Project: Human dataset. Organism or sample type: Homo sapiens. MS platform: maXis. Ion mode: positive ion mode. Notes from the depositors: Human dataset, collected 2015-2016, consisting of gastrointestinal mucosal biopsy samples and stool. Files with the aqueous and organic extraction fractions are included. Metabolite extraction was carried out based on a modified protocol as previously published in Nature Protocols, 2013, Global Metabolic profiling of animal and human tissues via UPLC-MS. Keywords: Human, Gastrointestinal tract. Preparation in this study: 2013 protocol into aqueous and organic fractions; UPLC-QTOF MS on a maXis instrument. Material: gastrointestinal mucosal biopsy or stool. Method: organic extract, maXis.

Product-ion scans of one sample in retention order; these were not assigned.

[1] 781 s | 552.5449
[191.018, 30], [236.241, 46],
[238.259, 30], [250.259, 201],
[251.264, 69], [252.271, 92],
[253.260, 30], [264.273, 999],
[265.277, 323], [266.284, 38],
[268.270, 59], [278.292, 57],
[278.322, 30], [282.286, 167],
[283.284, 33], [292.300, 31],
[534.528, 50], [550.633, 35]

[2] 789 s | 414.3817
[90.974, 79], [107.083, 92],
[110.070, 84], [169.098, 62],
[173.118, 78], [189.117, 91],
[207.122, 69], [216.106, 81],
[244.179, 74], [246.190, 75],
[313.191, 72], [318.189, 75],
[334.166, 68], [357.214, 71],
[384.345, 74], [399.360, 63],
[412.368, 95], [414.381, 999]

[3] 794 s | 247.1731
[107.060, 85], [108.069, 96],
[110.061, 115], [119.038, 103],
[120.070, 103], [124.089, 999],
[125.096, 106], [125.869, 73],
[133.082, 78], [148.094, 220],
[149.084, 187], [160.107, 115],
[162.090, 92], [164.108, 77],
[165.121, 73], [190.097, 75],
[206.125, 71], [232.004, 89]

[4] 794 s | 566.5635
[61.921, 39], [120.096, 33],
[123.126, 38], [224.243, 56],
[226.954, 48], [236.243, 283],
[237.248, 56], [252.272, 118],
[254.255, 59], [264.274, 999],
[265.278, 386], [266.281, 78],
[282.285, 209], [283.289, 115],
[284.297, 58], [355.271, 35],
[476.454, 37], [548.550, 40]

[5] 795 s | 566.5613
[107.087, 80], [145.019, 72],
[157.003, 67], [158.976, 70],
[175.041, 67], [191.184, 65],
[224.241, 73], [236.242, 346],
[237.248, 64], [237.281, 79],
[252.269, 139], [255.263, 66],
[264.275, 999], [265.280, 188],
[282.288, 207], [531.537, 81],
[548.549, 87], [564.387, 69]

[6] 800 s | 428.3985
[190.920, 54], [198.167, 54],
[229.071, 46], [243.861, 48],
[247.084, 48], [253.958, 38],
[261.113, 40], [266.184, 41],
[288.282, 47], [299.097, 46],
[319.237, 39], [326.207, 54],
[341.677, 64], [349.236, 43],
[383.227, 58], [398.355, 41],
[420.422, 43], [428.398, 999]

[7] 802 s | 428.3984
[158.963, 64], [167.112, 87],
[174.030, 89], [177.093, 52],
[216.928, 65], [243.122, 53],
[244.174, 60], [255.167, 65],
[294.976, 53], [314.263, 78],
[317.191, 64], [320.207, 59],
[327.235, 98], [383.336, 52],
[387.191, 53], [426.401, 52],
[426.865, 60], [428.398, 999]

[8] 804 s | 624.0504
[331.962, 23], [351.969, 21],
[393.979, 43], [413.987, 23],
[415.985, 24], [456.000, 38],
[476.005, 36], [478.000, 76],
[540.020, 118], [558.028, 44],
[622.046, 999], [624.050, 43]

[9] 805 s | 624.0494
[393.980, 36], [413.988, 27],
[415.983, 24], [455.999, 26],
[476.004, 31], [478.003, 78],
[540.020, 122], [558.029, 37],
[622.046, 999], [624.051, 24]

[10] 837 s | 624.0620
[243.952, 21], [274.948, 36],
[289.957, 24], [311.956, 21],
[331.968, 28], [373.980, 31],
[413.991, 29], [415.988, 31],
[456.012, 25], [476.012, 31],
[478.008, 87], [540.030, 108],
[541.029, 30], [558.042, 69],
[622.055, 999], [622.137, 28],
[624.061, 55]

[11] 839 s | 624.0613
[209.966, 27], [287.959, 32],
[291.951, 28], [292.940, 42],
[331.969, 50], [353.974, 44],
[393.992, 27], [395.988, 26],
[415.990, 47], [416.974, 32],
[456.013, 44], [476.015, 68],
[478.009, 58], [540.029, 177],
[541.035, 30], [558.038, 41],
[622.056, 999], [624.059, 28]

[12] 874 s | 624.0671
[290.944, 28], [309.969, 30],
[329.981, 33], [331.965, 32],
[354.021, 26], [373.988, 27],
[393.996, 38], [413.998, 28],
[414.067, 25], [456.009, 45],
[459.006, 34], [476.021, 60],
[478.015, 103], [540.036, 152],
[541.042, 34], [558.044, 72],
[622.061, 999], [624.075, 26]

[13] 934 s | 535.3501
[137.069, 99], [158.969, 111],
[197.076, 113], [219.072, 113],
[234.000, 143], [235.099, 107],
[255.067, 111], [299.186, 103],
[325.267, 131], [333.181, 103],
[336.826, 103], [341.170, 97],
[417.250, 119], [461.315, 103],
[533.261, 97], [533.371, 119],
[533.448, 105], [535.357, 999]

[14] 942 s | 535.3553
[178.037, 111], [207.001, 115],
[207.980, 107], [241.213, 146],
[255.074, 107], [271.132, 117],
[283.971, 140], [315.197, 133],
[317.106, 109], [332.162, 101],
[333.213, 113], [353.271, 117],
[375.247, 103], [399.282, 109],
[434.073, 117], [530.749, 121],
[532.500, 111], [535.354, 999]

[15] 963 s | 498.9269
[90.983, 110], [111.120, 112],
[124.077, 82], [149.194, 132],
[158.972, 999], [191.041, 71],
[217.843, 75], [226.963, 206],
[256.079, 96], [294.956, 92],
[297.121, 84], [330.220, 71],
[335.231, 87], [361.215, 101],
[437.439, 105], [439.862, 103],
[496.514, 84], [497.332, 85]

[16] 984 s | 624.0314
[331.953, 30], [393.969, 30],
[413.976, 23], [415.972, 26],
[455.987, 43], [475.995, 38],
[477.989, 56], [540.005, 129],
[558.015, 44], [622.029, 999],
[624.031, 26]

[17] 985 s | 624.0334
[393.970, 38], [413.976, 29],
[455.987, 30], [475.993, 30],
[477.989, 54], [540.004, 152],
[558.015, 49], [622.029, 999],
[624.032, 32]

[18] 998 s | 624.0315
[393.969, 29], [455.986, 21],
[475.991, 29], [477.988, 43],
[540.004, 110], [558.015, 34],
[622.029, 999], [624.031, 27]

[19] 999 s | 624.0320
[331.952, 20], [393.969, 30],
[413.976, 22], [415.971, 23],
[455.986, 28], [475.992, 30],
[477.988, 55], [540.004, 123],
[558.015, 44], [622.029, 999],
[624.032, 23]
